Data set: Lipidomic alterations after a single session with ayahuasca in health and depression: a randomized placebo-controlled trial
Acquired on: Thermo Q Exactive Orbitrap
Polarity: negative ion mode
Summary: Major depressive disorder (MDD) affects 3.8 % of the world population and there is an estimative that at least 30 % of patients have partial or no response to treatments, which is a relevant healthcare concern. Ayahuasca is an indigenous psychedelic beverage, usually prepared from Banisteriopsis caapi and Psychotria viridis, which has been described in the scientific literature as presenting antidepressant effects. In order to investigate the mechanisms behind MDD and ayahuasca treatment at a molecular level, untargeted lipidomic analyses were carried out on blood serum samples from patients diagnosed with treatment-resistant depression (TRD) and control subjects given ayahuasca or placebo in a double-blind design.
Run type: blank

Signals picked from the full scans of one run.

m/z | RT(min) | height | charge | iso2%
351.221 | 8.31 | 1.6e5 | - | -
192.139 | 8.31 | 1.4e5 | - | -
255.124 | 8.31 | 1.4e5 | - | -
298.247 | 8.31 | 1.2e5 | - | -
345.228 | 8.31 | 1.0e5 | - | -
174.962 | 8.31 | 1.0e5 | - | -
142.012 | 8.31 | 9.0e4 | - | -
355.978 | 8.31 | 8.9e4 | - | -
465.430 | 8.32 | 3.7e5 | - | -
203.029 | 8.32 | 1.5e5 | - | -
241.145 | 8.32 | 1.2e5 | - | -
333.156 | 8.32 | 1.2e5 | - | -
317.197 | 8.32 | 8.4e4 | - | -
253.217 | 8.33 | 2.2e5 | - | -
396.983 | 8.33 | 1.4e5 | - | -
239.093 | 8.33 | 1.2e5 | - | -
213.113 | 8.33 | 1.0e5 | - | -
441.020 | 8.33 | 1.0e5 | - | -
622.208 | 8.33 | 9.2e4 | - | -
494.899 | 8.33 | 9.0e4 | - | -
201.077 | 8.35 | 1.5e5 | - | -
174.992 | 8.35 | 1.4e5 | - | -
303.145 | 8.35 | 1.2e5 | - | -
173.118 | 8.36 | 2.0e5 | - | -
816.576 | 8.36 | 1.6e5 | - | -
213.077 | 8.36 | 1.4e5 | - | -
224.023 | 8.36 | 1.1e5 | - | -
154.015 | 8.36 | 1.1e5 | - | -
642.264 | 8.36 | 9.5e4 | - | -
357.192 | 8.37 | 1.8e5 | - | -
216.919 | 8.37 | 1.4e5 | - | -
461.240 | 8.37 | 1.0e5 | - | -
131.071 | 8.37 | 9.7e4 | - | -
118.041 | 8.37 | 9.0e4 | - | -
597.218 | 8.38 | 2.3e5 | - | -
113.061 | 8.38 | 1.5e5 | - | -
301.077 | 8.38 | 1.3e5 | - | -
259.155 | 8.38 | 1.2e5 | - | -
157.051 | 8.38 | 1.1e5 | - | -
203.983 | 8.38 | 1.0e5 | - | -
331.176 | 8.38 | 1.0e5 | - | -
381.338 | 8.39 | 2.9e5 | - | -
537.488 | 8.39 | 2.1e5 | - | -
227.165 | 8.39 | 1.9e5 | - | -
319.034 | 8.39 | 1.8e5 | - | -
407.292 | 8.39 | 1.7e5 | - | -
162.020 | 8.39 | 1.7e5 | - | -
691.339 | 8.39 | 1.2e5 | - | -
231.087 | 8.39 | 1.0e5 | - | -
385.188 | 8.39 | 1.0e5 | - | -
565.268 | 8.41 | 2.2e5 | - | -
330.893 | 8.41 | 1.5e5 | - | -
283.192 | 8.41 | 1.3e5 | - | -
248.080 | 8.41 | 1.2e5 | - | -
485.214 | 8.41 | 1.2e5 | - | -
217.013 | 8.42 | 2.7e5 | - | -
267.233 | 8.42 | 2.1e5 | - | -
199.046 | 8.42 | 2.0e5 | - | -
473.282 | 8.42 | 1.8e5 | - | -
517.302 | 8.42 | 1.8e5 | - | -
453.394 | 8.42 | 1.7e5 | - | -
341.196 | 8.42 | 1.5e5 | - | -
525.329 | 8.42 | 1.4e5 | - | -
529.269 | 8.42 | 1.3e5 | - | -
371.170 | 8.43 | 1.7e5 | - | -
315.181 | 8.43 | 1.3e5 | - | -
243.160 | 8.43 | 1.3e5 | - | -
182.989 | 8.43 | 1.1e5 | - | -
563.234 | 8.44 | 2.4e5 | - | -
215.129 | 8.44 | 1.9e5 | - | -
180.067 | 8.44 | 1.7e5 | - | -
517.280 | 8.44 | 1.7e5 | - | -
621.208 | 8.44 | 1.6e5 | - | -
122.033 | 8.44 | 1.1e5 | - | -
663.529 | 8.46 | 1.7e5 | - | -
487.209 | 8.46 | 1.5e5 | - | -
255.124 | 8.46 | 1.3e5 | - | -
249.150 | 8.46 | 1.2e5 | - | -
276.943 | 8.46 | 1.2e5 | - | -
465.033 | 8.47 | 3.6e5 | - | -
445.267 | 8.47 | 2.2e5 | - | -
279.918 | 8.47 | 2.1e5 | - | -
446.247 | 8.47 | 2.0e5 | - | -
301.166 | 8.47 | 1.7e5 | - | -
694.248 | 8.47 | 1.4e5 | - | -
379.252 | 8.48 | 2.2e5 | - | -
328.959 | 8.48 | 1.8e5 | - | -
173.045 | 8.48 | 1.2e5 | - | -
407.265 | 8.49 | 2.7e5 | - | -
522.239 | 8.49 | 2.3e5 | - | -
270.252 | 8.49 | 2.0e5 | - | -
257.103 | 8.49 | 1.8e5 | - | -
202.997 | 8.49 | 1.2e5 | - | -
448.292 | 8.49 | 1.2e5 | - | -
336.910 | 8.51 | 2.0e5 | - | -
343.176 | 8.52 | 2.0e5 | - | -
134.865 | 8.52 | 1.5e5 | - | -
174.992 | 8.52 | 1.4e5 | - | -
545.283 | 8.53 | 3.9e5 | - | -
509.358 | 8.53 | 3.8e5 | - | -
